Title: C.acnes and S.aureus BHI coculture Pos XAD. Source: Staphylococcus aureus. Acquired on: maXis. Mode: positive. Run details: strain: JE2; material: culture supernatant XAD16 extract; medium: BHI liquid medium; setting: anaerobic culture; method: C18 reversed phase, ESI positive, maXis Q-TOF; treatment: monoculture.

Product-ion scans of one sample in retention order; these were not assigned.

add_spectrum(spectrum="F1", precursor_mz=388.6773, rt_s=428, peakList=[(136.0766, 77), (137.0790, 6), (159.0766, 28), (185.0909, 9), (187.0719, 7), (197.1285, 92), (198.1309, 7), (203.1027, 100), (204.1054, 11), (225.1237, 24), (294.1422, 6), (340.1455, 14), (366.1637, 5), (383.1915, 5)])

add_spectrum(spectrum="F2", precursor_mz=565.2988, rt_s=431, peakList=[(193.0967, 98), (194.1015, 11), (213.0871, 15), (221.0921, 44), (226.1187, 40), (227.1189, 7), (230.1132, 100), (231.1180, 7), (318.1463, 7), (329.1792, 8), (339.2023, 16), (440.2554, 7), (446.2048, 14), (468.2467, 23)])

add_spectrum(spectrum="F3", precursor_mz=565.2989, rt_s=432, peakList=[(193.0974, 90), (194.1003, 10), (221.0927, 34), (226.1188, 35), (227.1026, 9), (229.1554, 9), (230.1137, 100), (231.1178, 9), (284.1226, 9), (318.1456, 7), (446.2031, 14), (468.2461, 22), (469.2491, 8), (559.2839, 8)])

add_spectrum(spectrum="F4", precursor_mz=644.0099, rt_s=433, peakList=[(159.0953, 10), (186.1234, 9), (189.0888, 8), (227.1065, 9), (229.1538, 100), (230.1588, 11), (244.1308, 15), (296.1619, 9), (340.1859, 17), (344.1718, 11), (360.1943, 30), (388.1948, 12), (397.1905, 8), (644.0035, 18)])

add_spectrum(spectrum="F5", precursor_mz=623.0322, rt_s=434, peakList=[(228.1322, 7), (331.9550, 13), (351.9598, 9), (393.9698, 22), (413.9782, 14), (415.9714, 16), (455.9881, 20), (475.9932, 23), (477.9890, 39), (478.9864, 7), (540.0060, 98), (541.0114, 12), (558.0172, 35), (623.0315, 100)])

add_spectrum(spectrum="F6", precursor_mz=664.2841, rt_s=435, peakList=[(120.0856, 10), (130.0505, 8), (136.0765, 90), (137.0795, 7), (170.0631, 8), (187.1096, 7), (201.1193, 6), (203.1018, 100), (211.1458, 7), (229.1489, 10), (244.1293, 10), (299.1133, 7), (337.1689, 6), (364.1816, 6)])

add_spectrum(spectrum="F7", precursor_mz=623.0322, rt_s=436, peakList=[(228.1353, 8), (284.1235, 8), (331.9528, 13), (351.9577, 10), (393.9702, 20), (413.9749, 16), (415.9709, 14), (455.9868, 19), (475.9927, 22), (477.9882, 41), (540.0047, 100), (541.0061, 16), (558.0167, 35), (623.0330, 100)])

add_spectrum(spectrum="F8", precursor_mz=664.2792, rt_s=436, peakList=[(120.0860, 6), (136.0764, 51), (166.0891, 5), (171.0774, 5), (201.1256, 6), (203.1030, 100), (204.1073, 16), (229.1530, 13), (244.1269, 7), (247.1364, 5), (326.2058, 5), (351.1783, 4), (366.1645, 6), (622.0406, 6)])

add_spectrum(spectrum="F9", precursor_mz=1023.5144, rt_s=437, peakList=[(215.1386, 7), (229.1572, 15), (230.1104, 7), (245.1119, 30), (383.2038, 7), (440.2538, 11), (487.2674, 7), (496.2744, 11), (583.3171, 11), (595.3546, 10), (827.4340, 7), (910.4186, 9), (911.4412, 9), (1023.5148, 100)])

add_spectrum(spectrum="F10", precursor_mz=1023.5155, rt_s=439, peakList=[(173.0926, 7), (203.1064, 7), (211.1466, 5), (212.1092, 5), (229.1536, 9), (245.1165, 14), (316.1782, 6), (397.2095, 6), (583.3318, 12), (591.3156, 6), (651.1187, 6), (827.4327, 11), (910.4193, 5), (1023.5168, 100)])

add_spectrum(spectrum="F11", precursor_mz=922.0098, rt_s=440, peakList=[(211.1414, 8), (215.1395, 10), (221.0915, 7), (229.1521, 12), (230.1233, 11), (244.1304, 11), (245.1110, 15), (292.0999, 12), (326.2087, 7), (344.1791, 11), (446.2127, 8), (919.3002, 21), (920.3036, 10), (922.0093, 100)])

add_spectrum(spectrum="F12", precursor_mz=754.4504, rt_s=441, peakList=[(147.0777, 10), (169.1344, 8), (174.1283, 13), (197.1265, 8), (229.1516, 11), (244.1294, 100), (245.1266, 10), (287.2128, 30), (315.2062, 46), (316.2074, 7), (412.2599, 9), (440.2457, 10), (511.3326, 7), (512.3310, 7)])

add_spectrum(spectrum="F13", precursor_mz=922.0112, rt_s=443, peakList=[(183.1432, 5), (211.1426, 5), (229.1550, 6), (244.1310, 16), (245.1140, 8), (249.1205, 7), (274.0862, 7), (275.0951, 6), (312.1563, 6), (326.2091, 7), (329.1816, 8), (341.1841, 6), (789.9769, 6), (922.0059, 100)])

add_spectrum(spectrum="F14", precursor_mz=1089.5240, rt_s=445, peakList=[(233.1296, 16), (261.1223, 60), (343.1599, 11), (373.1709, 16), (374.2154, 11), (376.1888, 100), (377.1899, 32), (454.1899, 72), (455.2007, 17), (489.2643, 15), (601.2623, 74), (602.2628, 17), (714.3508, 33), (715.3423, 17)])

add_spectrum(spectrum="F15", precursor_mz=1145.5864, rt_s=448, peakList=[(204.0903, 6), (229.1140, 6), (230.1160, 9), (244.1304, 10), (326.2071, 7), (344.1808, 12), (345.1869, 8), (383.2309, 6), (409.2372, 7), (455.2388, 6), (583.3234, 8), (652.3616, 7), (1046.4945, 6), (1145.5853, 100)])

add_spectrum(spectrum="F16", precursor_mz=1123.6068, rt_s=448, peakList=[(295.1666, 63), (344.1798, 84), (392.2175, 73), (455.2615, 21), (472.2337, 35), (511.2882, 26), (539.2833, 100), (540.2878, 38), (583.3222, 64), (584.3275, 21), (652.3696, 64), (653.3743, 38), (780.4279, 42), (781.4355, 22)])

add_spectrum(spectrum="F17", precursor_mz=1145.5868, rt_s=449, peakList=[(229.1511, 6), (245.1193, 4), (344.1770, 7), (345.1805, 4), (383.2314, 3), (472.2305, 4), (493.2547, 3), (540.2994, 3), (562.2153, 4), (583.3110, 5), (652.3732, 4), (653.3832, 4), (702.2748, 4), (1145.5945, 100)])

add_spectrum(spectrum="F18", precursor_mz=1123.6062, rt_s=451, peakList=[(295.1632, 54), (344.1789, 67), (345.1857, 16), (392.2176, 82), (472.2410, 35), (511.2916, 47), (539.2861, 100), (540.2925, 33), (583.3196, 39), (584.3240, 23), (652.3682, 75), (653.3754, 33), (780.4242, 28), (781.4370, 16)])

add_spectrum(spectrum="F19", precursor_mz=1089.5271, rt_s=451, peakList=[(229.1537, 9), (230.1138, 8), (233.1255, 21), (261.1223, 46), (344.1732, 18), (376.1851, 100), (377.1850, 20), (454.1945, 52), (455.1935, 11), (489.2730, 10), (601.2574, 42), (602.2609, 20), (714.3486, 26), (715.3466, 10)])

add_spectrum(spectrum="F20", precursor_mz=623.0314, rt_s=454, peakList=[(289.9423, 6), (331.9532, 12), (351.9583, 6), (393.9691, 22), (413.9775, 15), (415.9713, 14), (455.9858, 18), (475.9948, 21), (477.9901, 36), (478.9895, 6), (540.0057, 100), (541.0077, 13), (558.0170, 31), (623.0315, 97)])

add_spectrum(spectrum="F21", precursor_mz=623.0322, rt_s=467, peakList=[(289.9434, 8), (331.9525, 15), (351.9587, 9), (393.9701, 17), (413.9760, 12), (415.9704, 18), (455.9865, 20), (457.9818, 8), (475.9934, 23), (477.9895, 41), (540.0064, 92), (541.0073, 13), (558.0170, 30), (623.0332, 100)])

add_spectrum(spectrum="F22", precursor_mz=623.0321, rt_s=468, peakList=[(289.9407, 6), (331.9536, 16), (351.9600, 7), (393.9707, 21), (413.9746, 16), (415.9715, 13), (455.9863, 23), (457.9811, 6), (475.9930, 22), (477.9894, 37), (540.0057, 97), (541.0080, 16), (558.0166, 36), (623.0318, 100)])

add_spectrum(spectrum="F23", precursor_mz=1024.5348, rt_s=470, peakList=[(245.1131, 70), (295.1629, 71), (314.1916, 26), (342.1815, 28), (373.1710, 33), (392.2169, 93), (511.2892, 53), (539.2845, 100), (540.2897, 28), (583.3188, 79), (584.3209, 21), (652.3636, 56), (653.3817, 28), (780.4390, 26)])

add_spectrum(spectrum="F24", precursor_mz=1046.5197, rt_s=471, peakList=[(183.1443, 5), (229.1531, 5), (245.1145, 10), (302.1773, 7), (344.1811, 6), (435.1975, 5), (515.2474, 5), (530.2498, 6), (584.3203, 7), (625.3365, 5), (626.3093, 5), (654.3862, 6), (832.4410, 5), (1046.5272, 100)])

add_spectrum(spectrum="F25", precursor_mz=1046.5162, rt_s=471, peakList=[(215.1364, 6), (228.1352, 4), (229.1524, 4), (243.1537, 4), (245.1157, 8), (261.1246, 4), (358.1246, 4), (383.2378, 4), (419.1726, 5), (530.2379, 4), (820.3230, 4), (833.3928, 4), (849.4282, 4), (1046.5173, 100)])

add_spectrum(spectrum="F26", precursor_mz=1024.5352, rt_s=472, peakList=[(245.1130, 59), (295.1653, 66), (296.1688, 18), (314.1862, 23), (355.1576, 16), (392.2185, 69), (455.2552, 16), (511.2927, 26), (539.2838, 100), (540.2906, 30), (583.3254, 50), (652.3693, 59), (653.3759, 26), (780.4302, 16)])

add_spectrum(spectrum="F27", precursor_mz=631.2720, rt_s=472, peakList=[(130.0487, 5), (147.0798, 6), (183.0933, 7), (184.0763, 31), (188.0701, 6), (229.0973, 100), (229.1484, 8), (230.0999, 15), (231.1107, 8), (241.0839, 8), (258.1082, 15), (259.1133, 6), (276.1172, 10), (356.1617, 6)])

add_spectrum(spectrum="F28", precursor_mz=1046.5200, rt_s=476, peakList=[(171.0749, 2), (176.0674, 2), (211.1396, 3), (229.1531, 3), (245.1185, 5), (286.1754, 2), (455.2593, 3), (489.2639, 2), (508.2479, 3), (520.3104, 2), (583.3183, 3), (653.2491, 2), (704.3317, 2), (1046.5247, 100)])

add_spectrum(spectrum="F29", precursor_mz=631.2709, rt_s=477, peakList=[(130.0518, 7), (147.0799, 6), (183.0933, 13), (184.0768, 25), (188.0709, 6), (229.0974, 100), (230.1011, 22), (240.0967, 8), (241.0782, 8), (258.1101, 19), (276.1223, 7), (283.1415, 8), (356.1545, 9), (485.2003, 6)])

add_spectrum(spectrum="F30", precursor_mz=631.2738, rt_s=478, peakList=[(147.0777, 4), (183.0910, 9), (184.0751, 20), (188.0698, 6), (229.0976, 100), (229.1537, 6), (230.0993, 13), (231.1118, 5), (241.0797, 17), (255.1565, 4), (258.1074, 19), (259.1144, 5), (276.1183, 6), (283.1425, 6)])

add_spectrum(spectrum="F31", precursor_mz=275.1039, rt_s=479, peakList=[(104.0525, 8), (106.0872, 12), (118.0658, 13), (129.0729, 8), (142.0658, 8), (156.0817, 16), (157.0856, 11), (159.0928, 12), (168.0861, 18), (184.0758, 100), (185.0793, 22), (200.0668, 8), (202.0841, 40), (212.0676, 12)])

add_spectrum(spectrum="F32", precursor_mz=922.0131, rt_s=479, peakList=[(183.1521, 5), (211.1440, 12), (213.1216, 6), (244.1270, 7), (245.1205, 11), (260.1100, 5), (297.2074, 6), (302.1841, 5), (341.1809, 7), (344.1751, 5), (723.2872, 5), (789.9999, 6), (918.4319, 6), (922.0098, 100)])

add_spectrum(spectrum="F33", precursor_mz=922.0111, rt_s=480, peakList=[(215.0744, 6), (215.1373, 8), (229.1624, 6), (244.1308, 13), (245.1106, 13), (344.2062, 6), (483.2734, 6), (496.2533, 6), (529.2344, 6), (557.2505, 6), (581.1995, 7), (722.0059, 6), (920.5012, 8), (922.0115, 100)])

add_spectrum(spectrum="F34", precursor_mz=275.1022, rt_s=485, peakList=[(129.0723, 8), (130.0704, 12), (156.0856, 32), (159.0892, 30), (168.0867, 16), (183.0899, 7), (184.0751, 100), (185.0787, 23), (185.1093, 14), (186.0722, 9), (202.0863, 49), (203.0922, 13), (212.0716, 7), (240.0626, 10)])

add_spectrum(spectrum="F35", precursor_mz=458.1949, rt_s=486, peakList=[(123.0556, 6), (169.0780, 8), (173.0941, 6), (183.1507, 18), (184.0581, 9), (185.0677, 6), (194.1302, 7), (198.1266, 6), (202.0510, 16), (213.2154, 6), (229.1543, 100), (230.1588, 7), (249.1163, 10), (285.2295, 8)])

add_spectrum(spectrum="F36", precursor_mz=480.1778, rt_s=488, peakList=[(120.0823, 6), (130.0490, 6), (157.1101, 8), (185.0619, 8), (221.1635, 6), (251.1393, 10), (270.0392, 7), (367.0306, 6), (367.0919, 100), (368.1025, 8), (369.0857, 11), (432.1964, 6), (478.2641, 7), (480.1773, 46)])

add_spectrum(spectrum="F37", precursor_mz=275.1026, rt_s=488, peakList=[(129.0751, 9), (130.0663, 14), (147.0466, 25), (156.0811, 26), (159.0961, 10), (168.0807, 26), (184.0772, 100), (185.0776, 18), (186.1114, 9), (194.0575, 10), (198.0546, 10), (202.0846, 60), (203.0906, 11), (212.0730, 9)])

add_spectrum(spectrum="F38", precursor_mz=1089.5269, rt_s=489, peakList=[(229.1536, 13), (230.1498, 10), (233.1293, 14), (261.1277, 52), (376.1875, 100), (454.1884, 45), (455.2009, 21), (480.1800, 31), (489.2730, 16), (601.2589, 56), (602.2360, 11), (602.2730, 13), (714.3503, 29), (715.3431, 17)])

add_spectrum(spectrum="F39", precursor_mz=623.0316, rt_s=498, peakList=[(331.9518, 16), (351.9617, 10), (393.9720, 22), (413.9782, 15), (415.9709, 14), (455.9895, 26), (457.9799, 8), (475.9931, 25), (477.9883, 40), (478.9849, 7), (540.0065, 100), (541.0071, 14), (558.0141, 33), (623.0319, 96)])

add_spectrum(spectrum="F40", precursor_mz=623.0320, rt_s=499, peakList=[(289.9416, 9), (331.9547, 13), (351.9580, 10), (393.9702, 26), (413.9763, 15), (415.9727, 13), (455.9874, 21), (457.9858, 8), (475.9915, 23), (477.9907, 39), (540.0067, 100), (541.0070, 10), (558.0178, 36), (623.0327, 94)])

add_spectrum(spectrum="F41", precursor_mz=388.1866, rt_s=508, peakList=[(118.0837, 7), (130.0677, 26), (144.0868, 10), (146.0588, 9), (156.0813, 11), (166.0217, 6), (171.0126, 11), (183.0905, 16), (184.0757, 100), (185.0781, 10), (211.0871, 6), (225.0398, 6), (229.0975, 28), (271.1090, 6)])

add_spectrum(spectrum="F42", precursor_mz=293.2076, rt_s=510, peakList=[(103.0559, 8), (120.0835, 100), (130.0645, 24), (158.0594, 20), (159.0621, 7), (166.0841, 9), (176.0784, 7), (201.1007, 30), (202.1039, 7), (221.1731, 10), (232.0924, 9), (247.1107, 12), (249.1602, 30), (293.2065, 8)])

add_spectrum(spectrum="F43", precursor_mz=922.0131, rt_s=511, peakList=[(105.0604, 9), (147.0907, 6), (165.0769, 6), (229.1528, 12), (335.2301, 6), (344.2033, 7), (472.2978, 6), (505.2282, 6), (508.9898, 6), (529.2990, 6), (550.5027, 7), (677.9778, 9), (920.3069, 8), (922.0085, 100)])

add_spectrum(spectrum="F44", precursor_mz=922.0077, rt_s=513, peakList=[(165.1651, 6), (174.0360, 6), (317.1120, 8), (326.2079, 12), (453.2005, 8), (470.2579, 6), (472.2980, 8), (477.0652, 5), (507.1068, 7), (555.2430, 7), (566.2685, 6), (575.3299, 6), (919.4400, 8), (922.0086, 100)])

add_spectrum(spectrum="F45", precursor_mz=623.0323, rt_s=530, peakList=[(331.9513, 15), (351.9579, 10), (353.9539, 6), (393.9712, 30), (395.9648, 6), (413.9801, 13), (415.9738, 21), (455.9875, 25), (475.9926, 25), (477.9891, 45), (540.0059, 98), (541.0137, 10), (558.0155, 35), (623.0320, 100)])

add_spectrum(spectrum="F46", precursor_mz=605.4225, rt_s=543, peakList=[(141.1349, 2), (157.9834, 2), (170.0615, 2), (184.0722, 3), (212.0648, 2), (229.1518, 3), (235.1199, 2), (248.9908, 2), (304.1728, 2), (323.1320, 2), (370.2317, 2), (437.2261, 2), (480.2766, 2), (605.4219, 100)])

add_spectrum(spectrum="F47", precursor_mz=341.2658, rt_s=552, peakList=[(95.0900, 4), (109.0160, 5), (128.0551, 3), (129.9861, 4), (146.0618, 3), (167.0566, 5), (179.0871, 3), (183.1162, 4), (193.0983, 14), (211.0850, 3), (258.1737, 3), (294.1734, 5), (311.0952, 3), (341.2657, 100)])

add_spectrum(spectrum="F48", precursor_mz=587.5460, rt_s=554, peakList=[(166.0920, 3), (184.0767, 3), (185.9934, 3), (187.1101, 4), (188.0757, 4), (234.1080, 2), (273.1233, 2), (287.1305, 2), (402.2492, 2), (410.1897, 3), (545.2881, 3), (558.0165, 3), (563.2854, 3), (587.5471, 100)])

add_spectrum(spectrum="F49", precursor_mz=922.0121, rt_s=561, peakList=[(173.0809, 5), (197.1284, 6), (220.9751, 5), (348.1078, 6), (511.2456, 6), (515.3138, 6), (550.4920, 7), (577.2722, 7), (692.2112, 8), (922.0128, 100)])

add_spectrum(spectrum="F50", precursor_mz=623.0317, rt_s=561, peakList=[(331.9539, 13), (351.9608, 9), (353.9590, 6), (393.9697, 24), (413.9758, 14), (415.9724, 15), (455.9875, 23), (457.9831, 6), (475.9940, 25), (477.9873, 36), (540.0059, 98), (541.0092, 12), (558.0159, 29), (623.0309, 100)])

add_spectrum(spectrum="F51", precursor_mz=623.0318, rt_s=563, peakList=[(289.9414, 6), (331.9536, 10), (351.9596, 8), (393.9696, 21), (413.9744, 11), (415.9722, 14), (455.9854, 17), (457.9818, 6), (475.9927, 23), (477.9891, 35), (540.0063, 91), (541.0073, 12), (558.0158, 29), (623.0327, 100)])

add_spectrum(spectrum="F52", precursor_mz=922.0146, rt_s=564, peakList=[(211.1447, 5), (245.1145, 4), (292.1440, 4), (342.1801, 4), (401.2026, 10), (540.2462, 5), (549.5020, 5), (550.4953, 6), (714.2955, 4), (920.3920, 4), (922.0120, 100)])

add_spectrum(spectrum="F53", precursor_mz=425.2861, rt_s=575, peakList=[(163.1506, 3), (175.0844, 3), (185.1241, 3), (189.1014, 2), (219.0466, 3), (238.1443, 2), (301.1431, 3), (315.1165, 3), (324.3237, 3), (362.1400, 2), (367.2199, 2), (380.2177, 3), (425.2888, 100)])

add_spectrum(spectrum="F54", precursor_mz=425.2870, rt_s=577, peakList=[(113.0984, 11), (123.0451, 11), (155.1478, 11), (215.1483, 12), (267.1166, 12), (273.0855, 21), (285.2210, 12), (308.1394, 12), (315.1120, 16), (324.3297, 16), (379.1355, 11), (384.1506, 12), (423.2334, 15), (425.2852, 100)])

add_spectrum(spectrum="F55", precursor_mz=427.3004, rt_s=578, peakList=[(112.1106, 5), (149.0237, 9), (156.0232, 5), (157.1042, 5), (171.0135, 12), (215.1368, 5), (238.1347, 4), (251.1492, 5), (261.0801, 6), (263.1956, 5), (324.3275, 8), (425.2152, 5), (425.2749, 7), (427.3011, 100)])

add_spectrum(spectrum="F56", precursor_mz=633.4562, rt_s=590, peakList=[(186.9987, 3), (195.0983, 3), (197.1152, 4), (209.1147, 3), (247.2021, 3), (284.1605, 3), (297.1360, 3), (308.1635, 3), (341.1910, 4), (439.2353, 3), (483.1332, 3), (633.4534, 100)])

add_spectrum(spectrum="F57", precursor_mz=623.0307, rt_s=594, peakList=[(289.9434, 10), (331.9531, 14), (351.9606, 11), (393.9717, 24), (413.9767, 15), (415.9732, 14), (455.9872, 21), (457.9840, 7), (475.9940, 23), (477.9882, 42), (540.0054, 100), (541.0065, 16), (558.0169, 35), (623.0324, 94)])

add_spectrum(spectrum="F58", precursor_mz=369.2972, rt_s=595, peakList=[(120.0858, 8), (162.0722, 5), (163.0350, 5), (185.0661, 5), (209.0802, 7), (213.1634, 6), (222.0568, 11), (222.1051, 7), (223.1106, 6), (299.0587, 6), (311.2513, 6), (324.2223, 7), (367.2431, 7), (369.2938, 100)])

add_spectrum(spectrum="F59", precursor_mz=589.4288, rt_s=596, peakList=[(310.3189, 6), (587.5463, 98), (589.4311, 100)])

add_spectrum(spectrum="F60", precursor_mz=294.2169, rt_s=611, peakList=[(99.0829, 5), (125.0735, 20), (137.0731, 21), (158.0622, 7), (162.0937, 6), (191.1167, 7), (192.1219, 7), (193.1331, 11), (221.1601, 28), (247.1420, 7), (248.1490, 10), (249.1601, 100), (250.1601, 9), (294.2150, 41)])

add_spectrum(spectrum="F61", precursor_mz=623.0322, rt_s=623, peakList=[(331.9519, 12), (351.9604, 11), (373.9634, 6), (393.9707, 23), (413.9773, 17), (415.9705, 14), (455.9868, 17), (475.9913, 24), (477.9897, 38), (478.9877, 7), (540.0049, 100), (541.0088, 12), (558.0164, 40), (623.0319, 96)])

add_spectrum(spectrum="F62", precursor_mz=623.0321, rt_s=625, peakList=[(269.9373, 7), (289.9422, 8), (331.9510, 12), (351.9594, 9), (393.9680, 20), (413.9770, 15), (415.9717, 15), (455.9872, 19), (475.9933, 29), (477.9897, 40), (540.0054, 93), (541.0090, 14), (558.0149, 36), (623.0316, 100)])

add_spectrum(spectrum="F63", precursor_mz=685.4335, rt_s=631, peakList=[(154.0694, 5), (209.1672, 12), (283.2779, 6), (310.3142, 10), (320.0582, 6), (325.1600, 9), (409.2388, 17), (410.2250, 6), (459.1748, 7), (559.5212, 8), (682.3096, 6), (683.3224, 7), (683.5076, 6), (685.4363, 100)])

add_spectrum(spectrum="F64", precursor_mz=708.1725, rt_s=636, peakList=[(223.0668, 18), (294.2160, 18), (301.0559, 17), (302.0619, 17), (356.0672, 12), (357.0642, 31), (358.0739, 16), (359.0311, 16), (360.0263, 13), (361.0360, 15), (362.0305, 31), (432.0855, 13), (705.3464, 22), (708.1711, 100)])

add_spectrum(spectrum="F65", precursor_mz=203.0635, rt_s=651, peakList=[(138.0564, 8), (140.1128, 5), (143.0732, 6), (147.0691, 6), (156.1791, 10), (158.0898, 6), (158.1141, 9), (159.0984, 5), (161.0762, 8), (163.0417, 8), (163.1001, 8), (164.0382, 5), (188.0398, 14), (203.0654, 100)])

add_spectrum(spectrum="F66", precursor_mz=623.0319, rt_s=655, peakList=[(289.9435, 9), (329.9628, 7), (331.9523, 17), (351.9606, 6), (393.9696, 19), (413.9747, 10), (415.9719, 12), (455.9875, 17), (475.9957, 26), (477.9878, 38), (540.0065, 100), (541.0087, 11), (558.0180, 24), (623.0321, 89)])

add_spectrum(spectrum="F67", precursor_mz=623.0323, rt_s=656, peakList=[(329.9594, 7), (331.9519, 15), (351.9561, 13), (353.9522, 9), (393.9689, 20), (413.9768, 22), (415.9750, 14), (455.9856, 26), (475.9964, 18), (477.9875, 40), (540.0062, 100), (541.0151, 15), (558.0185, 41), (623.0319, 97)])

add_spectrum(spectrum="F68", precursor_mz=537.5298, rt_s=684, peakList=[(253.0412, 6), (280.1277, 6), (281.2984, 31), (282.2789, 100), (283.2794, 15), (284.2833, 10), (299.3039, 17), (300.3094, 8), (309.1090, 6), (366.1612, 7), (368.2416, 7), (393.2123, 6), (395.1003, 8), (424.1880, 7)])

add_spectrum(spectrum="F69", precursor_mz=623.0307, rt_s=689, peakList=[(248.9129, 14), (288.9855, 13), (309.9565, 17), (313.0751, 13), (331.9585, 28), (393.9690, 35), (455.9873, 37), (475.9841, 16), (477.9894, 48), (540.0066, 100), (541.0075, 14), (558.0109, 32), (620.2601, 14), (623.0238, 76)])

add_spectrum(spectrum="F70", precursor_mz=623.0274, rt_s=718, peakList=[(267.9436, 22), (285.9555, 24), (310.3178, 17), (353.9504, 20), (413.9709, 22), (456.0089, 20), (475.9888, 26), (477.9901, 100), (493.9986, 19), (540.0031, 100), (558.0135, 31), (559.0137, 22), (621.4250, 29), (623.0330, 80)])

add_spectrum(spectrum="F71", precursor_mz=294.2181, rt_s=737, peakList=[(125.0716, 32), (134.0981, 36), (137.0734, 12), (164.1090, 7), (190.0750, 6), (221.1640, 18), (222.1682, 16), (247.1441, 62), (248.1541, 19), (249.1601, 100), (250.1483, 9), (292.1334, 8), (292.2002, 10), (294.2162, 49)])

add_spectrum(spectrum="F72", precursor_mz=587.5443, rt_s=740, peakList=[(104.0070, 5), (175.0343, 10), (176.0683, 6), (177.0669, 6), (226.0692, 5), (393.1584, 5), (437.1854, 10), (544.9842, 5), (585.5334, 6), (587.5454, 100)])

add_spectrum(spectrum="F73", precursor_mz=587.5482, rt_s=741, peakList=[(120.9901, 4), (174.9930, 5), (175.0360, 12), (176.0668, 6), (210.0353, 4), (257.1121, 5), (391.2281, 5), (434.1422, 4), (441.1167, 6), (585.5141, 5), (587.5470, 100)])

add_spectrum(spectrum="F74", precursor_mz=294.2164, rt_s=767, peakList=[(125.0721, 41), (134.1004, 15), (137.0717, 18), (216.0064, 16), (221.1662, 46), (222.1736, 8), (224.1350, 7), (237.1243, 7), (247.1437, 37), (248.1496, 9), (249.1586, 100), (250.1651, 27), (254.2769, 7), (294.2197, 29)])

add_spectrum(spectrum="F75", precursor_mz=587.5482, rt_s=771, peakList=[(117.0259, 5), (134.0275, 5), (175.0369, 20), (197.0908, 5), (211.0108, 4), (222.1015, 5), (437.1906, 14), (587.5449, 100)])

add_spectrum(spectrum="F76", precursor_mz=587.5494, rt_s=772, peakList=[(131.0740, 4), (164.0435, 6), (170.0732, 5), (175.0373, 28), (176.0437, 6), (177.9894, 5), (193.0851, 5), (437.1948, 5), (456.1949, 6), (585.5267, 5), (587.5501, 100)])

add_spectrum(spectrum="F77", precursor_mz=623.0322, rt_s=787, peakList=[(289.9415, 7), (331.9525, 12), (351.9608, 8), (393.9709, 22), (413.9775, 18), (415.9722, 18), (455.9841, 16), (457.9808, 7), (475.9946, 22), (477.9881, 44), (540.0058, 98), (541.0108, 12), (558.0143, 33), (623.0335, 100)])

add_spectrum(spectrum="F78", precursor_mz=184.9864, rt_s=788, peakList=[(97.9724, 9), (98.9683, 7), (113.9664, 24), (116.9735, 100), (117.9795, 20), (118.9686, 38), (131.9746, 32), (132.9582, 6), (136.9544, 7), (148.9599, 5)])

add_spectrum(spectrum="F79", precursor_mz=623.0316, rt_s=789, peakList=[(331.9547, 13), (351.9569, 8), (393.9698, 21), (413.9766, 14), (415.9727, 15), (455.9861, 19), (457.9852, 6), (475.9936, 22), (477.9879, 37), (478.9883, 6), (540.0061, 100), (541.0115, 12), (558.0148, 28), (623.0319, 84)])

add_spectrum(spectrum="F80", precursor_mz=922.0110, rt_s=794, peakList=[(110.0756, 6), (120.0815, 6), (186.1262, 5), (229.1562, 6), (257.1230, 6), (342.1938, 5), (350.1625, 5), (366.1345, 5), (411.1849, 5), (412.1867, 6), (480.0697, 6), (622.0250, 11), (696.8823, 5), (922.0112, 100)])

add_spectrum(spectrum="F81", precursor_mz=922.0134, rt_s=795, peakList=[(129.1032, 6), (138.0562, 6), (148.0606, 4), (350.1684, 4), (622.0397, 18), (663.9193, 4), (689.3598, 5), (707.3936, 5), (797.7709, 5), (825.4951, 5), (842.6726, 4), (855.9951, 5), (895.5722, 4), (922.0114, 100)])

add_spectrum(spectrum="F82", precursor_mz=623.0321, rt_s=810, peakList=[(289.9444, 6), (331.9530, 10), (351.9609, 7), (393.9679, 18), (413.9772, 12), (415.9741, 11), (455.9875, 18), (457.9796, 6), (475.9947, 20), (477.9886, 31), (540.0056, 90), (541.0078, 12), (558.0174, 31), (623.0316, 100)])
